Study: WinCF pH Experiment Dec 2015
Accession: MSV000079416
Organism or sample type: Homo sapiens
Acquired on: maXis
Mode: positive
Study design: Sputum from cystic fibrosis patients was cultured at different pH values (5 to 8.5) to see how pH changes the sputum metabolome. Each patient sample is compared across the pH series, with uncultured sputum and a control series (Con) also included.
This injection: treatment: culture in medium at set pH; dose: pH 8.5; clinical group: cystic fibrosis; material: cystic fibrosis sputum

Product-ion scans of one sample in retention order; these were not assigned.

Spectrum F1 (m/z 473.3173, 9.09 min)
471.3528 12
453.4180 11
429.3576 10
426.2714 12
418.2448 9
397.3272 10
396.3498 10
393.2208 10
389.2925 9
363.1948 10
362.1952 25
361.1905 100
345.3116 11
327.3002 9
325.2462 12
321.3216 9
305.1328 42
286.3193 9
272.2466 12
264.2729 9
261.2246 10
255.2350 9
249.0684 15
246.9787 9
228.1689 10
228.1179 9
227.7877 10
207.1724 14
191.0932 10
184.0717 10
171.0595 8
153.0595 18
133.1037 10
120.0788 10
116.0472 9
109.0632 10

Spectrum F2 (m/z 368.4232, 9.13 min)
368.4218 100
366.3095 15
366.2812 22
353.3627 15
352.3805 8
352.3479 17
350.2008 10
324.3225 16
322.2591 10
310.3029 8
297.3236 11
292.9726 8
285.0175 8
272.2560 8
268.3015 11
264.2668 12
240.1562 12
237.2415 8
185.0762 7
184.0700 19
182.0891 8
174.0912 9
171.9418 10
165.1291 8
151.1165 12
147.1126 11
129.0616 11
123.1155 9
121.1012 19
120.0512 9
114.0874 8
109.1004 9
108.0854 8
102.0551 9
97.0999 7
95.0850 8

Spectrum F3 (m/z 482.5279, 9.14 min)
482.5287 100
480.3470 12
479.4194 12
479.3802 12
465.5318 10
464.5262 22
453.0281 16
443.3778 10
389.3077 12
341.3055 10
340.3677 16
339.2911 10
326.3043 13
323.2198 12
310.3659 11
272.2964 12
263.2362 12
258.2735 31
255.2830 12
255.2537 12
254.2839 31
254.2426 12
243.2560 12
242.2865 12
242.2406 13
240.2178 14
235.1243 13
230.2426 10
226.2561 10
215.1009 19
214.0874 10
184.0607 11
182.1160 10
153.1221 11
134.0939 10
107.0812 14

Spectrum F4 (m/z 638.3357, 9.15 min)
622.3095 28
621.3132 92
589.6776 15
584.0575 15
566.2471 42
565.2484 69
511.1909 24
510.1860 26
509.1844 100
454.1295 23
453.1226 21
413.2613 26
391.2444 22
381.3167 16
366.3312 15
340.3719 17
339.2888 15
335.1740 46
327.2607 17
320.1539 17
295.1446 19
280.1161 32
279.1115 48
272.2026 29
271.2028 74
224.0495 15
215.1414 16
213.1519 14
205.2000 14
204.1448 16
169.1979 15
166.0949 35
161.1305 19
148.0848 15
143.0840 16
104.1093 17

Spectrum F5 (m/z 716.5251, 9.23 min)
714.5488 3
655.4771 4
579.5243 3
578.5193 10
577.5194 19
576.5032 11
575.5054 9
574.4892 2
573.4782 2
565.2486 3
510.1935 2
505.3064 3
456.5558 3
362.1274 2
349.1603 3
339.2881 3
339.1809 3
325.2656 3
287.3215 2
282.2992 2
280.2599 5
266.2446 2
251.2899 2
194.9931 2
185.0756 5
184.0718 100
167.1021 3
157.1108 3
155.0074 2
127.1089 4
125.1377 2
125.0398 2
125.0030 2
113.0960 2
109.0993 8
95.0871 2

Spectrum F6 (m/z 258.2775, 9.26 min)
243.1694 10
238.1366 12
215.0893 6
202.0878 10
200.1004 13
188.0651 43
186.0593 9
176.0660 16
175.0602 100
174.0644 16
172.0853 7
162.0517 13
148.0830 14
147.0598 16
133.1036 11
133.0486 10
131.0612 13
119.0602 15
109.1067 21
99.0449 14
95.0754 14

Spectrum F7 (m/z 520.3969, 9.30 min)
520.4019 53
518.3339 14
477.3311 12
475.3013 13
459.3309 13
451.3873 12
422.4169 17
418.2491 13
417.2549 12
361.1882 22
313.1944 13
280.3080 11
275.2455 13
270.3079 21
269.2692 11
268.3029 12
265.2556 15
257.2359 14
257.0128 12
255.2425 23
254.2888 15
254.2434 100
242.2553 13
239.1496 17
235.1240 12
215.1385 13
213.1922 15
212.1660 13
194.9954 12
185.0678 14
184.0713 22
164.9220 13
149.0221 13
141.1239 11
134.0937 13
118.0859 11

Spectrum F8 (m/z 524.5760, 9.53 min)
524.5750 100
522.5936 100
522.4086 14
522.3562 11
521.5779 13
506.5268 22
505.3952 9
504.4929 9
482.5192 9
478.5275 16
442.8087 9
405.2914 8
377.2935 11
362.3200 9
296.3338 9
286.3065 14
284.2596 11
282.3100 16
282.2689 10
273.3001 9
270.3079 8
270.2719 10
269.2962 9
268.3031 9
266.2800 10
257.3064 10
256.2500 15
255.2950 8
254.2790 9
254.2421 12
239.1007 10
233.1775 8
184.0715 9
164.0732 12
146.9860 9
109.1066 10

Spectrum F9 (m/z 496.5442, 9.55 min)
496.5438 83
494.9606 5
494.6802 6
494.5636 100
494.4830 5
478.5381 8
460.4885 4
452.5288 5
452.3200 7
425.3890 4
366.4181 4
347.1938 4
283.3051 4
282.3082 7
272.2913 8
272.2590 4
270.3176 6
268.2952 18
267.2605 4
259.2891 5
258.2755 4
255.2479 6
254.2816 9
254.2469 9
244.2616 8
240.2659 10
227.1038 4
226.2478 5
213.2505 6
201.1054 5
188.0739 4
155.1409 4
132.1032 5
130.1614 4
117.0944 5
95.0870 4

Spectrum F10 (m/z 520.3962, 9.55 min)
520.3975 46
518.5497 24
518.4792 13
506.5610 15
504.5195 12
478.3578 16
477.3691 35
473.3605 20
464.5080 12
457.3158 13
384.2953 12
377.2045 13
364.8406 11
335.2051 14
322.2103 22
298.2635 11
296.2893 15
277.2216 12
270.3065 20
268.3021 12
267.1577 23
259.2103 12
259.1719 11
256.2487 20
255.2479 42
254.2458 100
251.8508 13
250.1448 16
247.8789 13
212.2444 11
211.1337 14
173.0802 15
167.0376 11
148.9955 11
145.9947 13
74.1056 11

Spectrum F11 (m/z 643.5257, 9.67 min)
643.5279 100
639.8629 12
624.5679 11
603.2949 8
528.2478 8
467.3907 10
442.2942 8
409.3273 8
367.2710 9
355.3758 8
353.3699 9
336.3602 8
336.2760 12
335.2233 12
318.1645 11
313.2805 8
299.0021 8
294.1817 10
291.1977 9
287.3152 15
286.3083 9
280.2584 10
268.2559 9
227.1367 8
219.1283 8
210.1210 8
183.0668 9
179.1769 8
169.1924 9
168.0592 9
138.1011 10
134.0708 8
133.0897 8
129.0683 10
119.0849 11
117.0901 9

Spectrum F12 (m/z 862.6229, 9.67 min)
859.6138 5
846.6286 5
845.6375 8
844.6105 14
719.6352 5
683.5627 6
538.6334 5
538.5071 5
527.2940 6
522.5102 17
521.5114 43
520.5065 100
517.3165 6
510.5515 6
509.5239 5
508.5777 7
504.5071 7
503.5002 11
502.4929 22
490.4954 6
473.2323 5
415.1759 5
361.2786 7
358.3425 5
287.3076 5
284.2816 5
282.2678 7
266.2734 6
265.2682 11
264.3242 5
264.2654 53
221.2176 5
185.0767 9
184.0708 33
145.0522 5
121.0989 5

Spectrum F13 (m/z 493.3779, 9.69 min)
493.3804 18
491.5091 15
491.4062 16
478.5332 30
461.3388 21
456.3523 18
453.4056 15
453.3442 18
452.3336 16
451.4310 17
451.3304 81
441.8313 21
435.3284 15
434.3278 45
433.3204 60
413.2695 16
406.3365 44
405.3230 100
376.1521 15
329.1444 15
324.3185 19
312.3158 16
304.2818 15
297.1563 15
272.2916 37
268.2946 25
261.2216 15
254.2844 17
244.2839 24
244.2497 18
242.2820 22
208.1408 14
195.0932 15
161.0120 18
125.1467 20
97.0648 15

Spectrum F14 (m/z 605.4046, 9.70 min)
605.4036 100
603.4470 13
602.4344 12
586.6357 10
572.4702 9
567.4584 9
545.3768 18
521.5767 8
493.2807 19
489.3124 10
487.3838 10
476.3956 9
470.3577 14
433.2552 8
394.3374 10
378.2795 9
359.2169 9
340.3518 20
335.2495 9
322.1634 13
319.1909 10
301.1482 12
299.1575 13
281.1250 9
279.1253 8
264.2602 13
261.2183 10
227.0863 8
225.0736 23
207.0592 12
196.1943 11
191.0961 9
181.0421 10
125.0577 11
109.1029 9
97.0668 11

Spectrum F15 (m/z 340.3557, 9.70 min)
340.3550 100
338.3415 15
338.2586 3
337.2357 3
298.2946 4
297.1360 4
296.1629 4
290.6906 3
284.2910 8
281.1679 3
279.1183 3
273.1294 4
264.2689 4
263.1718 3
256.1375 4
253.1398 4
220.1538 4
219.1609 3
216.8626 3
215.1039 4
214.0846 3
209.1512 3
184.0755 8
183.1719 5
173.1091 4
164.0733 4
161.0899 5
151.1484 3
134.0985 5
130.1160 3
123.1178 4
122.0876 4
121.0987 4
119.0840 5
114.0894 4
98.9855 4

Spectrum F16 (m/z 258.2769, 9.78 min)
224.8385 5
214.1503 6
203.0721 6
202.0846 5
198.0973 6
189.1002 5
189.0797 5
188.0672 16
184.0929 6
177.1019 5
176.1271 7
176.0696 8
175.0613 100
174.9655 5
174.0805 5
163.0307 5
161.0594 6
161.0387 5
155.0640 5
148.0820 6
147.0668 15
146.0582 8
143.0741 5
136.0807 5
134.0730 5
132.0825 7
132.0551 6
131.0564 5
130.0635 7
129.1428 5
124.0833 4
121.0660 6
118.0643 9
104.9505 5
104.0665 6
92.0622 7

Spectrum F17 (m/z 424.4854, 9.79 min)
424.4847 100
422.3107 9
406.3962 9
405.3950 12
397.3302 11
377.3355 10
369.3882 9
350.3455 10
346.3458 9
335.2849 9
331.2638 9
324.3354 8
315.1856 11
273.2867 9
267.0783 9
259.1237 11
247.2312 9
228.2675 13
221.0038 11
211.2231 8
209.1135 12
191.1752 12
186.2217 8
185.0408 11
184.0706 8
172.2024 12
172.1633 9
161.1225 11
156.1427 12
140.0797 11
136.1178 8
123.0426 9
118.0859 10
113.0915 11
109.0961 9
95.0830 12

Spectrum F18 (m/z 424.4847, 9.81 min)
424.4847 100
422.3679 7
422.2984 10
408.3824 12
396.4154 8
373.3685 9
367.1564 12
333.0790 7
325.7117 19
324.3247 9
317.1085 9
309.3263 6
298.3113 5
280.3014 15
264.2755 7
252.0809 8
251.7213 5
226.2117 10
200.2379 9
191.1807 10
186.2163 8
186.1512 8
185.1003 7
185.0679 10
184.0753 13
177.1601 12
172.1659 11
166.0754 10
153.1244 13
149.0245 18
145.0377 13
143.0646 10
133.0828 14
110.0992 9
107.0893 13
97.1037 13

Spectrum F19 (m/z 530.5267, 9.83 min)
530.5295 100
528.5488 25
528.3629 16
513.4271 12
491.3633 12
485.4107 21
485.3829 11
473.3584 21
459.2954 14
426.2755 12
423.4072 15
413.3275 10
390.3797 12
389.3160 11
363.3542 13
361.3297 14
354.3540 11
329.3100 11
301.1307 12
294.3117 25
289.3029 13
284.2620 16
282.2757 12
267.1602 12
264.2697 13
255.1492 12
254.0929 12
252.2709 14
193.1874 14
184.0744 12
165.1625 14
165.0935 12
137.1358 13
123.1134 11
109.0988 14
95.0871 14

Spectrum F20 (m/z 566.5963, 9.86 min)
564.6109 74
564.4361 67
548.5409 41
530.5448 36
525.4288 33
521.5843 33
520.5901 53
508.5435 55
475.3328 38
467.3141 36
451.3377 40
426.3995 66
425.3972 100
337.2834 34
312.3166 33
307.2607 60
298.3031 48
287.3114 37
284.1996 36
282.3092 40
266.2479 41
266.1506 36
257.2525 34
256.2636 33
239.0671 36
234.1897 33
216.0556 60
215.1070 49
177.0468 33
175.0922 36
149.1390 39
142.0278 32
122.1053 40
112.1109 33
97.1059 40
95.0890 45

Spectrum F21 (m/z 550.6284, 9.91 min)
550.6304 100
548.4251 61
514.4730 15
511.5581 16
509.5549 15
508.5453 68
508.3051 12
504.3910 14
498.2770 13
497.2770 82
494.5547 21
490.7953 14
459.2318 13
379.4258 14
363.1693 13
340.2913 16
324.3686 12
302.0146 12
298.3396 14
296.3248 13
284.3003 15
283.3324 15
283.2858 17
282.2785 53
278.1364 11
270.3345 13
270.2762 20
269.2504 12
268.2987 13
254.2767 17
251.1262 13
235.0586 15
221.1876 12
163.1149 12
155.0471 12
111.1134 11

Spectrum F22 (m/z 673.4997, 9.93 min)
673.5005 100
671.6121 41
671.4852 29
670.6072 36
656.4910 16
653.6043 12
617.5191 11
535.5336 12
497.5429 11
467.4644 17
435.2242 15
406.3490 14
395.2731 13
385.3526 13
367.3248 14
361.3107 14
335.2142 22
322.2380 20
310.3067 13
292.2894 13
286.3192 12
281.1347 11
275.2923 21
273.1656 12
264.2650 11
204.1476 12
204.0851 16
185.0807 12
184.0723 72
169.1306 15
166.1219 13
163.1021 15
132.1056 21
124.9998 12
124.0851 12
113.0939 11

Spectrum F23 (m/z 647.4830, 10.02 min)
647.4837 100
645.6566 7
645.6064 10
645.5414 9
645.4702 17
644.5928 12
644.5239 10
630.6172 10
629.5726 5
511.5499 5
410.4181 5
394.2655 5
391.2492 5
369.3121 5
367.3701 5
366.2546 5
349.3494 7
335.2176 6
334.2014 5
324.3215 5
313.2792 6
285.2391 5
283.2845 6
282.2778 15
277.8210 5
265.2701 20
264.2663 88
252.2658 10
236.0580 5
222.1432 5
218.0498 5
191.1781 7
123.1177 10
123.0383 5
101.0810 6
94.0740 5

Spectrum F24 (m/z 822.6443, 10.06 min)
822.6435 23
820.6235 6
819.6062 7
766.5707 5
765.6407 8
763.1580 5
762.5980 5
762.5213 9
761.5663 6
697.5035 6
690.6584 6
619.5873 10
547.4512 5
539.5931 6
523.6042 5
522.5987 5
511.5696 8
509.5426 5
490.5672 5
482.5321 6
458.2618 5
438.5141 6
351.1960 6
319.2517 5
314.1996 7
306.3142 6
269.2281 6
254.0649 6
207.9977 7
186.0815 6
185.0756 16
184.0723 100
167.9799 7
146.9792 6
146.0000 5
133.0834 5

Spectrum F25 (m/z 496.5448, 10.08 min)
496.5439 100
494.5641 86
481.2985 5
480.5419 6
479.5349 9
478.5308 13
476.4808 5
454.4012 5
422.4060 5
383.4045 5
382.3659 7
340.3145 8
336.3645 5
313.2874 5
308.3292 5
302.3293 5
302.2594 7
294.3040 5
291.2304 5
284.2570 5
282.3048 7
278.1433 5
277.2455 5
272.2932 5
268.3015 15
259.1631 5
258.2805 12
254.2830 25
244.2602 6
242.2810 6
241.2685 5
240.2734 10
214.2567 5
187.0337 6
164.0864 6
149.0178 5

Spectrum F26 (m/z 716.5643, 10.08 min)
698.5497 12
578.5234 32
577.5188 82
576.5065 24
575.5011 54
538.5079 5
537.5070 18
536.5021 30
521.5142 6
520.5123 10
519.4900 25
518.4901 44
507.4987 18
506.4918 10
418.2750 5
340.2929 7
337.2650 6
334.1514 5
313.2762 8
311.2815 6
283.2741 7
282.2773 21
272.2605 13
266.2508 9
265.2701 18
264.3243 5
264.2658 100
263.2351 5
253.2669 10
252.2655 10
247.2481 6
239.2362 9
184.0727 88
137.1371 7
135.1136 7
114.1090 5

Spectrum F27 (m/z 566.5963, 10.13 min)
564.6096 54
564.3734 20
563.6133 17
563.5497 20
563.4523 30
563.4180 31
551.5588 21
521.5875 41
520.5823 100
508.5346 17
506.5632 21
464.5170 26
425.3874 23
348.3651 17
324.3391 19
324.2853 16
312.3123 19
296.2893 16
293.2378 16
287.3029 21
286.3079 24
285.2892 16
283.3185 31
282.3136 33
282.2786 22
280.3004 16
254.2802 18
251.1286 17
249.2609 16
226.9449 16
207.1318 16
149.0204 18
141.1640 17
137.1332 17
125.1107 22
96.0488 23

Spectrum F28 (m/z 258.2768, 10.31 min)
218.0903 4
204.0986 4
202.0985 5
200.2038 6
200.1189 5
200.0950 4
197.9124 5
190.0798 5
189.0779 8
188.0699 22
187.0878 4
186.0526 6
183.0933 4
176.0640 6
175.0968 5
175.0600 100
174.1065 5
173.1086 6
162.0527 7
158.0585 4
150.0623 5
147.0640 9
146.0592 4
144.0743 4
143.1619 5
136.0851 5
134.0912 5
133.0757 3
133.0482 3
132.0800 4
131.0585 5
130.0636 4
125.0661 4
120.0923 4
117.0533 4
105.0318 5

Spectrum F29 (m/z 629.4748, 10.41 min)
629.4745 100
627.6551 6
627.4680 7
626.6600 5
610.6225 5
574.4882 5
569.4391 5
562.4635 5
523.6075 5
482.5153 5
437.4085 6
375.2591 5
369.3507 5
356.0612 5
330.2053 5
329.1982 5
319.2189 8
317.2103 8
314.2756 5
265.1979 5
264.2681 9
262.2279 7
240.0948 4
231.9832 6
177.1658 6
150.1043 5
148.0823 5
145.1003 7
137.1288 6
137.1009 5
125.0873 5
125.0789 6
124.0893 10
123.9729 6
123.0906 4
122.0987 5

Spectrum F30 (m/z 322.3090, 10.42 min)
322.3079 100
320.2890 9
309.1032 9
293.2963 6
290.2978 8
266.1311 7
266.1019 8
265.1202 5
264.1598 4
249.1202 5
206.1207 8
201.1056 5
195.1180 5
173.0909 6
162.1312 7
161.0799 6
148.1162 5
139.1170 4
127.0439 8
126.0890 6
123.1200 11
122.0943 7
110.0554 7
109.1026 4
94.0683 4
87.9403 4

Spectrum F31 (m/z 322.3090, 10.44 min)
322.3096 100
320.3287 8
320.3002 9
320.2006 9
306.2166 7
290.0206 9
261.1061 6
239.2520 7
224.8722 5
224.2168 8
215.2560 11
199.0898 7
197.0977 9
195.1544 10
191.0798 9
186.1194 5
186.0977 11
184.1098 9
179.0178 13
157.1011 8
139.0751 15
128.0522 11
127.0778 10
123.0761 6
106.0719 14
99.0807 13

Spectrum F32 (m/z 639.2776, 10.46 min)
639.2717 9
637.6312 6
635.5774 6
510.5692 8
509.5579 9
508.5459 13
482.5195 7
472.1186 6
452.1115 6
451.1155 8
395.0540 14
337.2745 10
336.1764 12
335.1729 22
296.1532 7
286.3102 11
282.1393 6
281.1338 10
280.9785 7
280.1189 14
279.1119 100
272.2031 7
271.2029 33
264.2613 6
254.9463 6
231.1658 6
224.0525 9
223.0492 37
216.1423 9
215.1437 26
213.1621 6
210.9956 6
197.1343 6
193.0401 8
147.1176 10
130.0665 6

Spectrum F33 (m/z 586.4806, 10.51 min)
586.4807 100
584.6125 32
584.3919 9
583.5885 21
583.4572 13
570.4556 8
566.5452 8
550.4875 7
545.3713 10
544.4222 7
464.3885 10
449.3766 8
324.3281 7
322.3242 7
300.2840 8
286.3158 7
279.2783 8
255.1527 9
252.2618 10
236.2266 10
231.0580 9
217.1559 11
211.0621 8
209.2264 11
207.9459 10
205.0806 8
178.0960 7
137.0522 8
132.0990 8
131.0341 12
124.0927 8
121.0949 8
120.9812 10
111.1219 8
111.0926 8
109.0799 10

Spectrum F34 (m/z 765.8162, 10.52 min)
763.5740 7
763.4883 7
762.5760 6
762.5070 6
723.4948 6
722.5038 6
707.4963 12
632.1791 5
628.5470 8
627.5328 6
626.5399 6
625.5177 14
623.5070 5
544.5428 5
522.6015 7
509.5636 5
508.5629 5
508.5364 8
481.5204 29
480.5176 100
441.2413 6
288.1935 34
286.1733 11
260.1611 17
186.0814 11
185.0770 20
184.0719 65
183.8859 5
164.0089 22
161.0953 6
151.1536 6
139.1432 6
132.0992 9
125.1334 8
124.0838 11
120.9669 7

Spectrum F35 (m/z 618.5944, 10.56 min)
618.5933 96
616.5676 56
616.5251 22
615.4774 14
615.4063 14
604.5938 21
586.5935 15
583.3653 16
569.4151 16
543.4660 14
539.9820 14
530.4162 15
496.3329 15
390.3794 14
340.3679 15
340.3056 13
326.3224 13
313.2199 15
309.3030 13
307.3057 15
295.1819 15
289.2249 14
286.3146 16
282.2824 22
271.1486 18
268.3017 16
265.2917 16
264.2684 100
254.2465 15
240.0824 14
236.2379 15
177.1128 14
149.1291 14
141.0958 16
137.1055 13
124.0838 14

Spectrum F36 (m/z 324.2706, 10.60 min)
324.2698 100
322.3095 6
322.2536 7
321.3359 6
320.7980 7
286.3183 9
283.1383 9
277.1459 4
262.1025 9
246.2201 6
238.1398 7
229.0677 10
210.1300 10
202.1614 9
197.1476 6
191.0273 9
190.0230 5
183.1290 8
181.0581 10
169.0893 9
166.0835 11
165.0910 5
159.1105 8
138.1364 6
123.1223 10
119.0841 9
112.0226 8
105.0689 7
101.0611 8

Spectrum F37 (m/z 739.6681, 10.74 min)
739.6609 3
697.4818 5
695.4830 5
603.5231 5
601.4998 4
599.4983 7
597.4977 5
577.5043 4
575.4952 4
551.4745 4
537.4800 3
481.5157 15
480.5133 25
439.3719 4
357.0826 3
294.1336 4
286.3095 5
263.1778 4
262.1694 6
261.1641 25
260.2167 4
260.1616 100
259.2420 3
259.1204 4
258.1527 8
211.1363 4
189.1274 4
185.0979 5
185.0786 4
184.0718 10
178.1643 3
176.0663 4
164.0058 16
158.9597 4
146.0017 4
118.0858 6

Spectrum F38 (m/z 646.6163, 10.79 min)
646.6204 24
644.6007 44
644.5223 9
644.4663 9
643.4507 9
643.3945 12
629.6127 10
628.5968 16
616.5183 9
610.5910 14
577.5061 17
576.4953 22
467.1949 9
378.3768 9
349.3321 8
282.2730 23
281.2688 8
280.2603 22
265.2664 24
264.3166 12
264.2675 100
263.2585 12
262.2524 50
254.2076 8
253.2691 14
252.2690 29
251.2716 10
250.2493 14
199.0535 9
177.1663 10
166.0961 33
165.1085 22
149.1320 8
147.1138 9
123.0939 9
119.0909 8

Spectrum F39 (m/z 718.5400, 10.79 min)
715.7610 10
715.6799 13
677.3024 9
579.5329 9
578.5212 47
577.5208 100
576.4903 14
575.5037 28
569.6636 10
554.5441 9
517.4814 10
499.2840 10
482.5384 19
462.4047 9
453.5164 9
441.4477 14
431.3605 10
418.2576 11
392.2879 9
339.2966 10
325.0032 15
314.2843 14
308.2939 10
275.0160 11
270.3023 10
269.1400 10
265.2468 16
264.3058 12
239.2334 24
237.1872 10
205.1036 11
205.0410 9
185.0729 9
184.0727 73
134.0644 11
132.1060 10

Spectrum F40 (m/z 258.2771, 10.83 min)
241.1244 3
240.8867 2
217.1260 3
204.1416 3
202.0819 4
190.0912 4
189.0732 17
188.0670 14
186.1269 2
186.0593 3
183.0937 3
176.0663 10
175.1177 4
175.0616 100
174.0492 5
169.0916 3
159.0701 4
158.0763 3
153.9250 3
149.0999 4
148.0845 4
147.0669 11
146.0597 10
144.0412 3
143.0776 6
135.0808 4
134.0593 5
133.0966 3
133.0508 5
124.0879 5
118.0644 5
109.0464 4
107.0524 3
106.0674 4
106.0429 3
104.0483 3
